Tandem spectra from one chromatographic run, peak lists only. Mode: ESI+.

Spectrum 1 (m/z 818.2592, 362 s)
817.9698  92 / 818.2203  286 / 818.2324  714 / 818.2446  862 / 818.2526  709 / 818.2607  1000 / 818.2809  613 / 818.2971  235 / 818.4507  143 / 818.5598  92 / 818.5760  143 / 818.6326  189 / 818.6528  281 / 818.6690  143

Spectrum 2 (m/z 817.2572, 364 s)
817.2083  150 / 817.2244  459 / 817.2325  767 / 817.2406  729 / 817.2487  729 / 817.2567  729 / 817.2729  654 / 817.2809  421 / 817.5637  308 / 817.5759  150 / 817.5920  233 / 817.6122  271 / 817.6243  1000 / 817.6365  767 / 817.6486  842 / 817.6688  271

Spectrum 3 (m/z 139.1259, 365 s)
55.0193  122 / 56.0723  122 / 57.0467  122 / 60.0574  122 / 97.0364  122 / 97.0698  122 / 97.0767  378 / 97.0823  378 / 98.9848  122 / 103.9558  122 / 120.9833  122 / 121.0657  122 / 121.1030  122 / 139.1282  1000

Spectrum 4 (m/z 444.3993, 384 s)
59.0728  98 / 185.1121  348 / 185.1179  299 / 185.1217  250 / 315.2585  250 / 427.3490  201 / 427.3636  348 / 427.3753  1000 / 427.3841  652 / 427.3958  299 / 444.3978  299

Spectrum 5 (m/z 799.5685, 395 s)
98.9807  48 / 781.5458  150 / 799.5692  1000

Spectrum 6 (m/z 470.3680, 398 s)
59.0687  54 / 111.0930  54 / 333.2343  54 / 353.2306  54 / 364.9544  54 / 366.9167  54 / 380.2455  54 / 382.0190  54 / 385.1876  54 / 387.2173  54 / 388.8120  54 / 389.3025  54 / 402.3648  54 / 470.3610  1000 / 470.3672  500 / 470.3733  609

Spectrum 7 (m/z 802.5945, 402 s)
784.5621  213 / 784.5740  342 / 784.5859  296 / 784.6057  171 / 802.5920  804 / 802.6000  1000

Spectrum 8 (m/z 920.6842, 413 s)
59.0686  45 / 920.6807  634 / 920.6936  1000

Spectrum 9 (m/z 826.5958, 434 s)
808.5671  250 / 808.5952  331 / 826.5889  1000 / 826.6051  822

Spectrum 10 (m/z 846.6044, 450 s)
722.7488  56 / 732.7004  56 / 815.9534  112 / 846.5980  1000 / 846.6103  758

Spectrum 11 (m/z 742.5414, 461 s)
104.1031  48 / 742.5355  1000 / 742.5432  546

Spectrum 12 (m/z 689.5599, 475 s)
184.0735  157 / 689.5600  792 / 689.5674  1000

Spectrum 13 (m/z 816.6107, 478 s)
758.5551  211 / 758.5668  211 / 758.5785  152 / 816.6144  1000 / 816.6225  777

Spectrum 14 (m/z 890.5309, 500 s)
613.5153  259 / 756.5527  365 / 832.5674  838 / 832.5755  1000 / 832.5837  995 / 832.5918  635 / 832.6122  416 / 890.5276  690 / 890.5360  579

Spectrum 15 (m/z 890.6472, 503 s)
832.5546  401 / 832.5627  1000 / 832.5831  440 / 832.5954  280 / 832.6035  479 / 832.6158  198 / 890.6367  903

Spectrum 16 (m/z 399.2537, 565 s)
319.1791  138 / 319.1892  409 / 319.1942  409 / 319.2018  271 / 320.1971  271 / 399.2526  316 / 399.2582  1000

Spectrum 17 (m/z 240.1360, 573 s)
84.0810  89 / 85.0424  179 / 127.0852  179 / 127.0900  179 / 128.0315  89 / 134.0968  89 / 136.0854  89 / 155.0834  89 / 180.9909  179 / 198.0845  179 / 240.1380  1000

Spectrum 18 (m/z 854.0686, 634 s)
796.6068  151 / 834.5490  151 / 834.5653  248 / 834.5776  495 / 834.5858  543 / 834.5980  447 / 834.6102  646 / 834.6184  345 / 854.0699  752 / 854.0782  1000

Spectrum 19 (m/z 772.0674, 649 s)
760.5715  718 / 760.5832  679 / 761.5732  672 / 761.5888  475 / 761.6044  513 / 772.0626  1000

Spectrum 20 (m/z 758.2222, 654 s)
184.0700  1000 / 731.5809  1000

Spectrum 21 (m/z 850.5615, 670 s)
790.4953  114 / 792.5265  114 / 850.5533  830 / 850.5657  1000

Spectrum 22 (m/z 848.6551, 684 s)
786.5843  588 / 786.6002  461 / 790.6035  720 / 790.6194  683 / 790.6274  593 / 848.6518  996 / 848.6600  1000

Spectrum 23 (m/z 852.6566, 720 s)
794.5688  255 / 794.5887  652 / 794.6007  771 / 794.6087  1000 / 794.6166  532 / 794.6406  184 / 852.6486  725 / 852.6650  774

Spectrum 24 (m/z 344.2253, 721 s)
81.0412  54 / 133.0925  109 / 177.1172  109 / 269.2288  109 / 327.0136  168 / 327.0698  223 / 327.0775  277 / 327.1976  1000 / 327.2027  554 / 327.2078  386 / 327.2589  54 / 344.2223  446 / 344.2302  668

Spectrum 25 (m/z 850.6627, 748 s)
790.4766  333 / 790.4926  333 / 790.5084  829 / 848.0306  163 / 850.6619  910 / 850.6701  1000

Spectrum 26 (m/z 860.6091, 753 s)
838.6011  67 / 860.5962  822 / 860.6045  855 / 860.6169  1000

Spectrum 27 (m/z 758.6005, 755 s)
184.0716  54 / 758.5995  560 / 758.6074  1000

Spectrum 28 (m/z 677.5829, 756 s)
59.0619  81 / 486.8331  26 / 493.9950  26 / 564.4117  26 / 677.5779  1000 / 677.5889  557

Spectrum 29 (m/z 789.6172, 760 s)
184.0753  57 / 789.6096  1000 / 789.6255  954

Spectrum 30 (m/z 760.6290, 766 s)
743.6503  83 / 760.6257  653 / 760.6374  1000

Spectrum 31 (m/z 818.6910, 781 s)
760.6086  475 / 760.6164  662 / 760.6241  758 / 760.6359  1000 / 760.6436  717 / 760.6514  863 / 760.6592  671 / 760.6671  521 / 811.6489  324 / 818.6801  954 / 818.6882  530

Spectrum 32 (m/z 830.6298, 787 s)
772.6282  202 / 772.6360  172 / 830.6190  616 / 830.6352  1000

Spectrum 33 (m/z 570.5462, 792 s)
88.1092  36 / 553.4330  113 / 570.5380  934 / 570.5482  1000

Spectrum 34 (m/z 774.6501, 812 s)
184.0751  37 / 774.6464  842 / 774.6542  1000

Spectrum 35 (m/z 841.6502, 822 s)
826.6879  68 / 841.6475  1000 / 841.6557  993

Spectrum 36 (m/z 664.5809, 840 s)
367.3105  103 / 629.5289  103 / 629.5466  263 / 629.5644  211 / 646.6060  103 / 647.5440  160 / 664.5742  1000 / 664.5851  789

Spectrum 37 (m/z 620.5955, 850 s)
584.5568  62 / 602.3267  65 / 602.5625  224 / 602.5695  1000 / 602.5833  938 / 602.5903  607 / 602.5972  642 / 602.6111  190 / 620.5879  610 / 620.5984  576

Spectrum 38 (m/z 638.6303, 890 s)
620.5994  313 / 620.6170  523 / 620.6311  472 / 638.6228  580 / 638.6299  1000

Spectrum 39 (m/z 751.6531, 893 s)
59.0608  186 / 59.0662  141 / 751.6508  1000 / 751.6585  755

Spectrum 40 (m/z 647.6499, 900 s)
647.3970  39 / 647.4330  39 / 647.4689  61 / 647.5516  100 / 647.5660  81 / 647.5876  120 / 647.5984  122 / 647.6091  124 / 647.6451  584 / 647.6523  1000 / 647.6631  404 / 647.6703  358 / 647.6811  126

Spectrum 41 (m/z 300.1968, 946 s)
133.0859  85 / 177.1172  85 / 283.1565  174 / 283.1731  1000 / 283.1779  783 / 283.2539  85 / 300.1928  260 / 300.1977  434

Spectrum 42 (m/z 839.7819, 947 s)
552.4995  73 / 566.5090  96 / 839.7720  829 / 839.7802  906 / 839.7925  1000

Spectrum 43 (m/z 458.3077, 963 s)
59.0610  451 / 59.0675  322 / 88.1119  451 / 458.3043  1000

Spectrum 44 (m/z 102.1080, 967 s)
58.0695  270 / 60.0489  1000 / 60.0850  951 / 72.0795  160 / 72.0843  174 / 74.0979  614 / 74.1003  682

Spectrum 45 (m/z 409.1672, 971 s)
59.0632  60 / 269.0018  60 / 392.2821  124 / 409.1663  1000 / 409.1720  686

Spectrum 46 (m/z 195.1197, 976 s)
89.0586  299 / 120.9849  98 / 133.0858  152 / 133.0890  152 / 163.0389  152 / 195.1187  603 / 195.1227  1000

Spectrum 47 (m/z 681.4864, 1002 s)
681.2306  172 / 681.2785  172 / 681.3265  121 / 681.3633  172 / 681.4039  293 / 681.4445  414 / 681.4666  414 / 681.4777  707 / 681.4850  1000 / 681.4924  535 / 681.5109  707 / 681.5219  345 / 681.5403  293 / 681.5515  638 / 681.5625  414 / 681.5735  466 / 681.5847  293 / 681.9720  172

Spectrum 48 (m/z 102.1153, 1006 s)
58.0663  255 / 60.0478  909 / 60.0839  1000 / 60.0927  169 / 72.0808  118 / 74.0979  548 / 74.1052  149

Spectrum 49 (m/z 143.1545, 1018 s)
55.0563  41 / 59.0622  82 / 84.0810  249 / 84.0836  208 / 101.1035  127 / 101.1078  208 / 143.1536  1000

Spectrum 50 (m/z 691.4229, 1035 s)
301.1360  190 / 301.1409  159 / 413.2491  190 / 413.2634  383 / 413.2692  477 / 413.2749  383 / 691.4126  1000 / 691.4238  645 / 691.4312  452

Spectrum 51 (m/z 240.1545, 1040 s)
127.0848  804 / 137.9971  392 / 179.0286  608 / 180.0244  1000 / 180.9735  392 / 240.1553  1000

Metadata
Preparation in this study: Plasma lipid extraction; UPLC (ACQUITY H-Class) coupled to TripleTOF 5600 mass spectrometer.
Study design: Plasma lipidomics of women with cervical intraepithelial neoplasia grades 1 and 2/3, cervical cancer, and healthy controls. The study asks how plasma lipids change along progression from normal to precancer to cancer.
Run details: run type: pooled QC
Data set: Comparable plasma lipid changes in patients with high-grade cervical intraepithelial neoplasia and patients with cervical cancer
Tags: Cervical cancer, Lipid metabolism
Accession: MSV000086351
